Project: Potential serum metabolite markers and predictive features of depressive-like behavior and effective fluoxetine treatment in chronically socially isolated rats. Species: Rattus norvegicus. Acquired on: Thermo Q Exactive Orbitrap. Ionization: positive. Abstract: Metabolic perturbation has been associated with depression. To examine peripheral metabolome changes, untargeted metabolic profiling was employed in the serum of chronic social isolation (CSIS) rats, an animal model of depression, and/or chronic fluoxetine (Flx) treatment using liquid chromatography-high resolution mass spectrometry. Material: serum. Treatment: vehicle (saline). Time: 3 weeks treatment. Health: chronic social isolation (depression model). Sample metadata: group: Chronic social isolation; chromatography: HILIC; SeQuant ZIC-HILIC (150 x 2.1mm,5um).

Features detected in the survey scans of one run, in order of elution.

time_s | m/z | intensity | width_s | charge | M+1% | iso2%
919 | 279.6853 | 2.8e5 | 17 | 2 | 41 | -
919 | 216.1450 | 1.7e5 | 13 | - | - | -
919 | 206.0769 | 1.0e5 | 60 | - | - | -
919 | 108.5761 | 7.7e4 | 13 | - | - | -
919 | 223.0743 | 6.1e4 | 13 | - | - | -
919 | 114.5582 | 4.2e4 | 56 | - | - | -
919 | 131.0894 | 4.1e4 | 83 | - | - | -
919 | 154.0495 | 3.3e4 | 258 | - | - | -
919 | 265.0146 | 3.0e4 | 40 | - | - | -
919 | 293.0082 | 2.1e4 | 27 | - | - | -
922 | 196.1531 | 4.3e5 | 13 | - | - | -
922 | 143.1176 | 3.7e5 | 13 | - | - | -
922 | 249.0445 | 2.3e5 | 13 | - | - | -
922 | 203.1386 | 1.9e5 | 17 | - | - | -
922 | 210.1207 | 1.8e5 | 13 | - | - | -
922 | 241.0304 | 1.8e5 | 17 | - | - | -
922 | 245.0375 | 8.4e4 | 13 | - | - | -
922 | 83.0683 | 5.5e4 | 30 | - | - | -
922 | 232.1026 | 5.4e4 | 10 | - | - | -
922 | 189.0800 | 2.1e4 | 50 | - | - | -
922 | 82.0132 | 1.8e4 | 47 | - | - | -
922 | 94.5455 | 1.8e4 | 33 | - | - | -
922 | 147.1124 | 1.7e4 | 17 | - | - | -
922 | 94.5466 | 1.6e4 | 20 | - | - | -
925 | 189.1342 | 7.0e5 | 13 | - | - | -
925 | 148.0966 | 3.1e4 | 159 | - | - | -
925 | 211.0671 | 3.1e4 | 56 | - | - | -
925 | 376.3196 | 2.3e4 | 169 | - | - | -
925 | 167.0892 | 2.1e4 | 20 | - | - | -
925 | 208.0745 | 1.8e4 | 47 | - | - | -
929 | 74.0963 | 1.6e6 | 23 | - | - | -
929 | 64.0159 | 9.4e5 | 43 | - | - | -
929 | 223.9879 | 1.1e5 | 132 | - | - | -
929 | 168.0765 | 9.9e4 | 36 | - | - | -
929 | 259.1392 | 9.7e4 | 13 | - | - | -
929 | 232.1649 | 5.8e4 | 13 | - | - | -
929 | 260.1962 | 4.0e4 | 13 | - | - | -
929 | 83.0402 | 4.0e4 | 37 | - | - | -
929 | 100.0789 | 3.2e4 | 56 | - | - | -
929 | 123.0913 | 1.8e4 | 86 | - | - | -
932 | 288.2022 | 5.0e5 | 13 | - | - | -
932 | 130.1588 | 4.5e5 | 13 | - | - | -
932 | 60.0446 | 2.3e5 | 36 | - | - | -
932 | 112.0503 | 2.1e5 | 807 | - | - | -
932 | 256.2992 | 1.3e5 | 702 | - | - | -
932 | 393.2965 | 7.3e4 | 96 | - | - | -
932 | 126.0547 | 6.9e4 | 305 | - | - | -
932 | 299.1821 | 3.6e4 | 162 | - | - | -
932 | 216.1225 | 3.5e4 | 268 | - | - | -
932 | 178.9904 | 2.6e4 | 116 | - | - | -
932 | 177.9957 | 2.4e4 | 56 | - | - | -
932 | 406.3279 | 2.4e4 | 86 | - | - | -
932 | 277.2001 | 2.3e4 | 43 | - | - | -
932 | 521.3417 | 2.3e4 | 56 | - | - | -
932 | 108.0572 | 1.9e4 | 50 | - | - | -
932 | 172.0575 | 1.6e4 | 56 | - | - | -
935 | 146.1649 | 2.2e5 | 86 | - | - | -
935 | 202.1545 | 4.0e4 | 26 | - | - | -
935 | 413.2649 | 3.4e4 | 93 | - | - | -
935 | 198.1232 | 2.3e4 | 20 | - | - | -
935 | 346.2071 | 1.9e4 | 13 | - | - | -
935 | 202.1069 | 1.8e4 | 109 | - | - | -
935 | 225.1955 | 1.8e4 | 26 | - | - | -
935 | 130.1224 | 1.8e4 | 43 | - | - | -
935 | 62.0368 | 1.6e4 | 43 | - | - | -
939 | 74.0963 | 1.6e6 | 20 | - | - | -
939 | 141.1132 | 3.8e5 | 43 | - | - | -
939 | 246.1441 | 3.1e5 | 20 | 1 | 11 | -
939 | 286.1753 | 1.4e5 | 30 | - | - | -
939 | 189.0729 | 4.9e4 | 89 | - | - | -
939 | 112.1118 | 3.1e4 | 40 | - | - | -
939 | 103.0864 | 2.8e4 | 149 | - | - | -
939 | 196.0035 | 1.6e4 | 46 | - | - | -
942 | 304.1607 | 1.2e5 | 13 | - | - | -
942 | 83.0735 | 3.0e4 | 63 | - | - | -
945 | 189.1342 | 1.0e6 | 23 | 1 | 8 | -
945 | 170.1284 | 6.2e4 | 23 | - | - | -
945 | 83.0403 | 5.2e4 | 13 | - | - | -
945 | 171.1124 | 3.7e4 | 23 | - | - | -
945 | 520.5070 | 3.1e4 | 196 | - | - | -
945 | 100.0721 | 2.8e4 | 46 | - | - | -
945 | 105.0697 | 2.4e4 | 132 | - | - | -
945 | 140.1067 | 1.8e4 | 99 | - | - | -
948 | 203.1386 | 2.9e5 | 16 | - | - | -
948 | 262.8870 | 7.8e4 | 16 | - | - | -
948 | 272.1598 | 5.2e4 | 20 | - | - | -
948 | 183.9648 | 5.1e4 | 20 | - | - | -
948 | 157.0604 | 4.1e4 | 16 | - | - | -
948 | 235.0893 | 3.3e4 | 288 | - | - | -
948 | 153.1019 | 3.2e4 | 23 | - | - | -
948 | 362.1797 | 1.7e4 | 40 | - | - | -
952 | 61.0398 | 1.1e6 | 133 | - | - | -
952 | 142.9383 | 1.0e5 | 20 | - | - | -
952 | 232.1286 | 5.8e4 | 16 | - | - | -
952 | 205.1542 | 3.8e4 | 13 | - | - | -
952 | 168.0651 | 3.3e4 | 86 | - | - | -
952 | 127.0724 | 2.0e4 | 26 | - | - | -
955 | 123.0550 | 6.1e5 | 292 | - | - | -
955 | 74.0599 | 4.4e5 | 83 | 1 | 6 | -
955 | 104.0704 | 3.0e5 | 803 | - | - | -
